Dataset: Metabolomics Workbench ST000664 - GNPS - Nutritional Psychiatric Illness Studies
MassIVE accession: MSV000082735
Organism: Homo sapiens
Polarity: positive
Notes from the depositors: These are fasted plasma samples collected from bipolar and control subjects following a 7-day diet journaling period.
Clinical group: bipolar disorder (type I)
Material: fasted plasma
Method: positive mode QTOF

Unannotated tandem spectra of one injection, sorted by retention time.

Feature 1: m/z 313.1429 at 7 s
# mz	Rel. Int.
91.0554	841
118.0857	32
149.0221	999
205.0850	214
271.9455	37
295.2218	59
313.1433	221

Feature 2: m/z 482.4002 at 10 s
# mz	Rel. Int.
89.0618	87
133.0848	156
177.1117	100
195.1267	51
225.0557	27
283.0460	42
283.1748	800
465.3832	227
482.4011	999

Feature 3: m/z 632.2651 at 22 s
# mz	Rel. Int.
273.1067	60
299.0850	144
299.1205	158
300.1242	151
315.0789	31
315.1148	185
316.0818	34
425.1086	120
513.1782	79
514.1863	168
572.1860	40
598.1796	41
614.1947	116
615.2065	999

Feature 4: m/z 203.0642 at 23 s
# mz	Rel. Int.
96.9220	31
104.9928	64
120.9665	999
159.0750	402
203.0655	925

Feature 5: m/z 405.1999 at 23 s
# mz	Rel. Int.
133.0645	32
307.0119	999
405.2014	610

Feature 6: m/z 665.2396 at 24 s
# mz	Rel. Int.
166.9538	40
188.0714	41
233.0921	73
291.0360	86
298.1104	54
300.9608	41
307.0116	265
315.1005	153
315.1330	278
333.1052	110
341.1103	42
389.0128	48
425.1352	68
443.1466	147
461.1459	46
485.0504	108
501.0241	128
511.1980	85
523.0316	54
529.2029	223
547.2168	43
567.0513	80
587.2111	97
605.2286	59
605.2502	48
629.2098	135
647.2281	245
665.2402	999

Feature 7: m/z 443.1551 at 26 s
# mz	Rel. Int.
114.8910	19
136.9412	19
136.9757	25
180.9686	13
217.0071	32
258.9363	11
278.9013	26
278.9536	98
300.9483	11
300.9811	29
307.0127	15
316.9488	14
316.9564	8
338.9179	9
344.9787	26
344.9962	9
345.0539	9
355.0828	46
360.8787	12
360.9558	265
361.0122	12
382.1024	220
406.9522	10
428.1217	47
443.1567	999

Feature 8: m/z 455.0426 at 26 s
# mz	Rel. Int.
275.0641	91
291.0392	999
293.0392	57
307.0123	44
373.0420	145
455.0425	450

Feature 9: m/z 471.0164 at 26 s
# mz	Rel. Int.
291.0363	133
307.0123	999
309.0125	48
389.0190	65
471.0184	342

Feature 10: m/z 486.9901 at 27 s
# mz	Rel. Int.
291.0408	49
307.0125	999
309.0100	47
389.0192	126
404.9825	34
486.9920	288

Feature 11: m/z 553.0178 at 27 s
# mz	Rel. Int.
291.0385	465
292.8686	34
307.0129	999
309.0058	102
373.0465	135
389.0150	164
455.0434	270
471.0173	494
471.0932	43
553.0188	360

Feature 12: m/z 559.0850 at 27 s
# mz	Rel. Int.
217.0032	40
291.0398	117
307.0123	745
329.0646	35
394.9000	57
400.8985	27
416.8760	26
461.0618	70
477.0358	50
499.1493	24
559.0867	999

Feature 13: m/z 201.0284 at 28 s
# mz	Rel. Int.
98.9753	140
99.9799	42
201.0302	999

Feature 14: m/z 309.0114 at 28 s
# mz	Rel. Int.
59.0618	10
112.9011	14
144.9262	27
144.9355	23
147.1776	32
189.1003	27
196.0272	9
309.0103	999

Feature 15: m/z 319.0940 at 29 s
# mz	Rel. Int.
94.9286	29
136.9375	35
138.9381	70
155.0827	5
160.9031	21
176.8716	9
212.0934	13
220.9407	38
221.0391	96
236.8884	26
237.0079	13
237.1155	7
274.9077	21
301.1237	22
319.0929	999

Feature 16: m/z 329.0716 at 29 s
# mz	Rel. Int.
70.9781	89
70.9851	179
98.9765	422
98.9854	475
121.0032	671
210.1289	154
211.0813	385
221.0273	315
223.0415	238
224.0199	357
227.1106	320
238.1055	246
240.0913	247
241.0534	330
243.0394	248
247.0715	417
247.0837	167
255.1104	999
255.9977	85
269.0441	261
269.0531	870
285.0121	269
286.1343	180
287.0458	540
297.1120	183
312.1819	844

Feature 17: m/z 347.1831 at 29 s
# mz	Rel. Int.
59.0645	47
98.9805	24
104.9924	40
116.1297	21
125.9657	16
127.9793	25
136.9743	78
138.9737	52
144.0203	41
169.0112	25
172.0082	19
180.9650	59
189.0818	47
214.0464	29
215.0557	43
215.0790	22
227.1143	52
233.0064	22
241.1027	23
257.0160	78
269.0501	24
285.0245	91
286.9991	17
287.0518	33
289.1359	17
303.0313	104
306.0418	51
347.1848	999

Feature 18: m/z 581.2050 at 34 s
# mz	Rel. Int.
116.9692	95
195.0358	999
253.0979	47
283.1071	122
295.1076	65
463.2101	31

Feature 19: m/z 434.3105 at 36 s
# mz	Rel. Int.
59.0631	141
119.0859	353
120.0893	233
121.0927	62
135.0804	142
136.0842	100
137.0867	40
282.1409	45
283.1436	59
417.2163	991
434.3104	999

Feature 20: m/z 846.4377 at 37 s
# mz	Rel. Int.
119.0862	112
135.0807	33
281.1382	67
415.2097	999
432.2363	428
846.4370	172

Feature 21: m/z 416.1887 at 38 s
# mz	Rel. Int.
119.0855	999
120.0888	616
135.0806	66
136.0831	44

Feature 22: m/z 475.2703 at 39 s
# mz	Rel. Int.
59.0625	218
60.0639	37
100.1123	20
119.0851	8
376.2567	165
416.2029	11
475.2673	999

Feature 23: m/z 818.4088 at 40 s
# mz	Rel. Int.
119.0847	106
281.1350	59
387.1766	277
404.2033	136
415.2094	999
432.2347	482
818.4122	184

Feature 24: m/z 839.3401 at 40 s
# mz	Rel. Int.
425.1351	304
453.1644	999
839.3478	108

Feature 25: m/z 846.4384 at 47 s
# mz	Rel. Int.
119.0859	97
281.1379	55
415.2102	999
432.2368	284
846.4380	103

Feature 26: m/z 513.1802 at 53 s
# mz	Rel. Int.
124.9899	19
185.0121	44
191.0399	19
215.0345	30
229.0518	29
233.0466	64
245.0324	33
247.0641	27
319.0820	90
379.1060	123
453.1570	608
471.1671	33
513.1780	999

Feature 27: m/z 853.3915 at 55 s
# mz	Rel. Int.
437.1920	595
438.1953	999
439.2003	574
853.3984	285

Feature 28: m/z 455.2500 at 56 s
# mz	Rel. Int.
59.0632	289
149.0219	13
240.1512	11
335.1907	27
356.3060	9
384.2858	48
391.3545	14
395.2156	10
402.3013	36
420.3185	30
438.2845	17
438.3371	33
455.2538	999

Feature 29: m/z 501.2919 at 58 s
# mz	Rel. Int.
59.0637	126
195.0365	37
250.1823	10
298.9514	14
330.9960	11
341.2408	8
396.9894	12
430.3392	9
440.9657	17
441.1046	17
441.1187	39
441.2017	43
465.3719	13
483.2401	18
484.3307	36
501.2949	999

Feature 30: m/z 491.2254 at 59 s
# mz	Rel. Int.
59.0636	221
93.0700	9
137.1305	7
185.1288	8
195.0383	55
237.0867	9
297.1235	15
323.1202	16
343.2782	11
371.2157	11
377.2866	17
379.1626	12
387.2686	52
409.1725	24
427.3675	12
429.0176	24
431.1674	18
431.2099	31
431.2627	25
431.3477	25
435.2300	22
437.3481	25
445.3713	25
455.3057	25
473.3685	72
491.2289	999

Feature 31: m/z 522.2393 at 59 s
# mz	Rel. Int.
260.9924	69
337.0230	148
393.0855	424
437.1903	42
449.1473	999
505.2164	131
522.2354	141

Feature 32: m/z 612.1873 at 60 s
# mz	Rel. Int.
117.0094	64
393.0876	33
539.0906	73
565.1452	261
595.1566	999
612.1835	551

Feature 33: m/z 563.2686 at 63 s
# mz	Rel. Int.
59.0640	116
59.0742	17
116.9689	23
195.0365	119
338.9637	22
369.2383	16
420.9867	21
440.8698	17
440.9439	17
441.2966	21
459.1873	31
465.2821	18
466.3680	13
481.2131	18
485.2805	18
502.8538	23
502.9139	18
503.1355	18
503.2112	75
503.3059	169
504.1823	14
505.2984	50
521.3090	14
527.3054	86
545.4447	19
546.3433	14
561.4545	19
563.2724	999

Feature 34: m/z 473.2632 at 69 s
# mz	Rel. Int.
59.0630	287
116.9688	64
134.9799	38
195.0367	357
274.2805	14
390.9681	17
397.2054	39
473.2605	999

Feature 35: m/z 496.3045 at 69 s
# mz	Rel. Int.
83.0871	24
86.0980	34
100.1134	285
104.1090	27
111.0459	18
119.0848	54
177.1138	14
184.0737	111
185.0763	92
186.0705	24
186.0844	33
197.1905	15
262.2859	17
263.1281	424
283.1790	78
397.2012	453
443.3428	22
478.3072	34
478.3357	46
479.3929	61
494.7682	31
496.3111	999

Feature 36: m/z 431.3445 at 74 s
# mz	Rel. Int.
59.0630	922
116.9664	67
195.0347	301
237.0824	370
253.2019	34
431.3471	999

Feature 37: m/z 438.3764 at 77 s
# mz	Rel. Int.
59.0617	52
81.0776	37
89.0620	199
111.0907	72
133.0853	318
149.0290	33
177.1168	36
195.1269	57
232.9857	42
239.1467	999
337.1936	50
344.9373	51
375.3249	158
375.3364	79
385.3049	254
403.2410	55
403.2844	41
421.3362	224
421.3612	266
438.3741	884

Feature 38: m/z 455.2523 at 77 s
# mz	Rel. Int.
59.0632	754
395.3532	113
401.3359	109
455.2506	999

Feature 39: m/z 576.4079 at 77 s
# mz	Rel. Int.
89.0618	25
104.1170	16
121.0623	19
131.0732	18
133.0886	55
165.0923	20
173.0940	10
191.1083	16
277.2171	63
384.1938	30
447.2594	49
455.1664	41
496.4229	26
516.2244	35
559.2730	18
559.3738	121
559.3961	108
576.4056	999

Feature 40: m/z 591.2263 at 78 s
# mz	Rel. Int.
59.0639	94
104.1055	46
116.9659	88
134.9799	44
195.0353	999
209.1172	43
397.2943	299
530.9877	52
531.2446	52
532.2514	367
533.3468	147
574.3816	108

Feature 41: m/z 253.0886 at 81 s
# mz	Rel. Int.
59.0632	399
116.9678	653
134.9785	61
195.0353	999
253.0897	93

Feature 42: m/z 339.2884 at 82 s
# mz	Rel. Int.
71.0850	23
81.0705	25
91.0563	26
98.9766	126
158.9925	52
159.0025	69
180.9770	83
219.0172	91
219.0287	41
219.0597	81
256.9624	544
304.2344	72
321.2783	98
322.1688	74
339.2900	999

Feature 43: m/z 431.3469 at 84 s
# mz	Rel. Int.
59.0631	751
116.9684	26
195.0361	108
237.0835	211
431.3466	999

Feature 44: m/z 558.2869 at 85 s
# mz	Rel. Int.
104.1073	36
162.9473	26
184.0784	14
319.1948	141
439.1823	35
499.2202	223
502.2395	15
502.2622	79
523.4265	57
523.4679	15
541.3883	70
558.2898	999

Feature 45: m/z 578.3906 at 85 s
# mz	Rel. Int.
184.0730	119
502.3236	56
520.3374	999
578.3929	103

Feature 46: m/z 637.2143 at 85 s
# mz	Rel. Int.
59.0625	131
89.0669	9
248.2075	19
292.2315	5
293.2361	15
294.2544	5
455.1862	6
493.2850	13
577.3536	7
577.3723	22
619.4264	30
620.3847	30
620.4354	146
637.2161	999

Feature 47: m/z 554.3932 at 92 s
# mz	Rel. Int.
184.0737	439
478.3311	43
496.3358	999
501.3871	50
519.4052	58
537.4105	50

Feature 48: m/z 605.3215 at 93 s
# mz	Rel. Int.
59.0628	70
116.9676	9
184.0749	12
195.0363	19
217.0187	154
317.1778	126
335.1840	13
377.1948	16
411.0466	123
411.0932	7
425.1546	35
434.1645	6
442.3359	6
443.1694	10
449.0362	8
455.1895	6
485.1831	17
485.2975	22
520.3389	19
543.2096	11
545.1942	16
545.3824	42
546.3439	13
547.2803	7
547.3507	78
588.4183	10
603.4081	21
605.3179	999

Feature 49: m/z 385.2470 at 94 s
# mz	Rel. Int.
59.0630	940
385.2486	999

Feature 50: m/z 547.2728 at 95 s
# mz	Rel. Int.
86.0975	40
89.0611	57
104.1077	154
121.0652	51
125.0013	55
133.0860	127
165.0918	60
177.1124	59
184.0729	727
185.0769	162
195.0363	32
247.2050	67
248.2082	84
291.2327	93
292.2362	144
336.2599	53
383.1421	31
403.2323	109
404.2328	193
529.3513	375
530.3759	999
545.6133	35
547.2787	149

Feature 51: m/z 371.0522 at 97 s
# mz	Rel. Int.
59.0641	141
116.9690	259
121.0692	129
122.0648	25
122.0714	56
129.0570	57
184.8537	152
195.0367	687
227.1258	394
228.1272	303
232.9881	34
268.2664	73
268.9557	92
329.0046	254
353.0421	105
355.0697	21
371.0533	999
